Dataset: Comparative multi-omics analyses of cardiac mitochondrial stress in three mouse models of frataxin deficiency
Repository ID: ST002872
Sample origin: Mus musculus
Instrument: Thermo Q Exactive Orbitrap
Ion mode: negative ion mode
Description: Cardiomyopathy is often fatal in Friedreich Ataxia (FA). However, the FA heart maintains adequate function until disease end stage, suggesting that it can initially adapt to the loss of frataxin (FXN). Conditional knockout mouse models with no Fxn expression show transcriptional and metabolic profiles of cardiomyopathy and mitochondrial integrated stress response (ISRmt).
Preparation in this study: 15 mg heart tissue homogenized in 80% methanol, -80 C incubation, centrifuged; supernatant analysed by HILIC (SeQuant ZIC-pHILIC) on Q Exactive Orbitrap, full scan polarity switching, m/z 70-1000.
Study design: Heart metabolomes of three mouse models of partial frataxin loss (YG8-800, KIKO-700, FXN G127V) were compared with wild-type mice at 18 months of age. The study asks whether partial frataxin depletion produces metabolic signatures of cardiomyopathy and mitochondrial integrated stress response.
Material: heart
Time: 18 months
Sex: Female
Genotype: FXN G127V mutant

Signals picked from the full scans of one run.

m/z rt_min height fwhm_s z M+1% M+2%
130.070 9.92 4.6e4 15 - - -
221.067 9.92 3.8e4 76 - - -
130.046 9.92 2.8e4 12 - - -
141.980 9.92 2.5e4 10 - - -
123.028 9.92 2.3e4 122 - - -
88.034 9.92 2.2e4 15 - - -
216.087 9.92 2.0e4 95 - - -
821.385 9.92 1.6e4 10 - - -
83.014 9.92 1.6e4 10 - - -
189.088 9.94 5.1e4 11 - - -
262.128 9.94 3.7e4 12 - - -
311.110 9.94 3.6e4 15 - - -
187.061 9.94 2.2e4 21 - - -
191.035 9.94 2.0e4 125 - - -
297.108 9.96 1.1e5 22 - - -
168.036 9.96 9.1e4 17 - - -
89.037 9.96 9.0e4 18 - - -
112.047 9.96 4.6e4 6 - - -
299.105 9.96 3.8e4 15 - - -
161.057 9.96 3.3e4 11 - - -
140.072 9.96 2.6e4 53 - - -
120.035 9.96 1.4e4 9 - - -
414.170 9.98 6.4e4 21 - - -
228.064 9.98 5.4e4 12 - - -
97.028 9.98 3.5e4 15 - - -
291.027 9.98 3.4e4 126 - - -
917.480 9.98 3.2e4 13 - - -
189.040 9.98 3.0e4 10 - - -
114.029 9.98 2.4e4 22 - - -
130.266 9.98 2.0e4 7 - - -
157.025 9.98 2.0e4 79 - - -
191.046 9.98 1.7e4 12 - - -
173.045 10.00 2.9e4 95 - - -
256.236 10.00 2.4e4 109 - - -
171.030 10.00 2.1e4 7 - - -
172.025 10.00 1.9e4 10 - - -
153.067 10.00 1.6e4 44 - - -
690.316 10.02 5.2e4 22 - - -
238.093 10.02 4.4e4 17 - - -
130.054 10.02 3.5e4 18 - - -
164.994 10.02 3.4e4 22 - - -
130.072 10.02 2.7e4 13 - - -
166.062 10.02 2.4e4 32 - - -
88.049 10.02 2.1e4 8 - - -
128.072 10.02 1.6e4 8 - - -
249.120 10.04 4.9e4 11 - - -
88.019 10.04 4.7e4 17 - - -
181.062 10.04 2.5e4 46 - - -
359.151 10.06 7.5e4 15 - - -
174.041 10.06 6.0e4 23 - - -
176.056 10.06 3.9e4 15 - - -
88.045 10.06 3.8e4 24 - - -
113.061 10.06 3.1e4 24 - - -
181.025 10.06 2.4e4 28 - - -
159.041 10.06 2.3e4 18 - - -
146.012 10.06 1.7e4 47 - - -
169.008 10.08 7.0e4 15 - - -
98.007 10.08 6.1e4 17 - - -
154.055 10.08 5.7e4 11 - - -
180.041 10.08 3.4e4 33 - - -
125.900 10.08 3.3e4 21 - - -
88.046 10.08 2.9e4 21 - - -
241.092 10.08 2.5e4 7 - - -
136.051 10.08 2.1e4 7 - - -
196.061 10.08 2.1e4 115 - - -
202.083 10.08 2.1e4 7 - - -
194.046 10.08 1.9e4 68 - - -
149.035 10.08 1.8e4 30 - - -
128.018 10.08 1.7e4 16 - - -
72.009 10.10 1.0e5 15 - - -
209.066 10.10 7.9e4 12 - - -
141.019 10.10 5.3e4 17 - - -
306.100 10.10 4.9e4 12 - - -
142.998 10.10 4.9e4 31 - - -
89.046 10.10 4.3e4 18 - - -
119.048 10.10 3.3e4 12 - - -
110.072 10.10 3.0e4 10 - - -
292.067 10.10 2.9e4 11 - - -
366.109 10.12 1.2e5 12 - - -
71.014 10.12 1.0e5 41 - - -
155.059 10.12 9.9e4 13 - - -
118.046 10.12 6.0e4 12 - - -
310.078 10.12 3.4e4 13 - - -
158.057 10.12 3.2e4 16 - - -
319.114 10.12 2.7e4 11 - - -
264.058 10.12 2.7e4 15 - - -
150.042 10.12 2.7e4 22 - - -
96.020 10.12 2.7e4 29 - - -
490.220 10.12 2.0e4 13 - - -
260.114 10.14 6.9e4 11 - - -
309.132 10.14 5.4e4 11 - - -
268.104 10.14 4.4e4 17 - - -
118.047 10.14 4.0e4 8 - - -
108.020 10.14 3.9e4 28 - - -
246.029 10.14 3.5e4 11 - - -
118.041 10.14 2.7e4 109 - - -
381.132 10.14 2.4e4 6 - - -
195.041 10.14 2.1e4 22 - - -
128.040 10.14 2.0e4 11 - - -
169.025 10.14 1.9e4 19 - - -
217.057 10.16 3.0e4 14 - - -
206.067 10.16 2.9e4 11 - - -
148.015 10.16 2.6e4 98 - - -
140.072 10.16 2.5e4 16 - - -
132.038 10.16 2.4e4 75 - - -
185.118 10.16 2.3e4 16 - - -
136.051 10.16 2.2e4 12 - - -
162.056 10.16 1.9e4 9 - - -
256.236 10.16 1.9e4 17 - - -
307.113 10.18 1.2e5 9 - - -
271.102 10.18 6.0e4 11 - - -
226.039 10.18 3.9e4 11 - - -
122.976 10.20 9.7e4 58 - - -
170.043 10.20 6.0e4 13 - - -
228.993 10.20 5.0e4 11 - - -
112.020 10.20 4.4e4 28 - - -
331.113 10.20 3.6e4 6 - - -
161.009 10.20 3.3e4 16 - - -
398.094 10.20 3.1e4 5 - - -
202.987 10.20 2.9e4 22 - - -
200.055 10.20 2.5e4 34 - - -
160.025 10.20 2.3e4 17 - - -
191.067 10.20 2.2e4 9 - - -
137.967 10.20 2.2e4 12 - - -
144.045 10.20 2.1e4 11 - - -
243.062 10.20 2.1e4 14 - - -
190.072 10.20 2.1e4 15 - - -
114.030 10.20 2.0e4 17 - - -
109.008 10.20 2.0e4 14 - - -
143.021 10.20 1.8e4 11 - - -
203.029 10.20 1.8e4 6 - - -
180.059 10.22 6.5e4 37 - - -
239.040 10.22 6.4e4 7 - - -
167.013 10.22 5.3e4 14 - - -
212.021 10.22 5.0e4 7 - - -
237.124 10.22 4.3e4 39 - - -
236.065 10.22 4.2e4 7 - - -
257.043 10.22 4.2e4 12 - - -
140.986 10.22 4.1e4 39 - - -
154.018 10.22 4.0e4 11 - - -
230.052 10.22 3.8e4 11 - - -
100.961 10.22 3.6e4 34 - - -
239.140 10.22 3.2e4 38 - - -
225.062 10.22 2.4e4 13 - - -
226.012 10.22 2.2e4 7 - - -
253.093 10.22 2.1e4 18 - - -
118.005 10.22 2.0e4 14 - - -
213.068 10.22 1.7e4 6 - - -
156.001 10.22 1.6e4 9 - - -
146.966 10.24 7.5e4 7 - - -
280.104 10.24 6.9e4 10 - - -
112.048 10.24 6.7e4 7 - - -
116.929 10.24 5.3e4 15 - - -
261.064 10.24 5.0e4 5 - - -
116.972 10.24 4.4e4 9 - - -
170.997 10.24 4.1e4 16 - - -
223.020 10.24 3.5e4 6 - - -
327.046 10.24 3.1e4 5 - - -
294.069 10.24 2.9e4 5 - - -
149.989 10.24 2.7e4 10 - - -
299.006 10.24 2.4e4 6 - - -
202.072 10.24 2.3e4 137 - - -
111.028 10.24 1.8e4 21 - - -
192.990 10.24 1.8e4 7 - - -
168.041 10.24 1.7e4 20 - - -
220.996 10.24 1.7e4 6 - - -
254.015 10.26 8.4e4 10 - - -
174.992 10.26 6.4e4 14 - - -
99.006 10.26 5.0e4 15 - - -
127.999 10.26 3.1e4 14 - - -
192.958 10.26 2.9e4 15 - - -
109.007 10.26 1.9e4 16 - - -
294.993 10.26 1.4e4 7 - - -
181.966 10.28 7.6e4 5 - - -
182.032 10.28 5.6e4 7 - - -
161.057 10.28 4.0e4 7 - - -
315.093 10.28 3.8e4 7 - - -
94.981 10.28 3.6e4 21 - - -
112.023 10.28 3.5e4 113 - - -
97.029 10.28 2.4e4 26 - - -
137.010 10.28 2.0e4 96 - - -
131.054 10.28 1.5e4 6 - - -
79.957 10.30 9.4e4 5 - - -
279.077 10.30 6.2e4 7 - - -
273.000 10.30 5.8e4 5 - - -
370.057 10.30 5.2e4 6 - - -
335.050 10.30 4.4e4 5 - - -
150.001 10.30 4.2e4 24 - - -
218.030 10.30 3.9e4 21 - - -
405.118 10.30 3.6e4 5 - - -
396.018 10.30 2.9e4 6 - - -
134.036 10.30 2.8e4 124 - - -
197.057 10.30 2.1e4 9 - - -
216.088 10.30 1.9e4 16 - - -
284.268 10.30 1.9e4 13 - - -
323.079 10.32 8.2e4 6 - - -
411.983 10.32 5.6e4 6 - - -
303.058 10.32 4.7e4 6 - - -
896.076 10.32 4.7e4 5 - - -
771.061 10.32 4.1e4 12 - - -
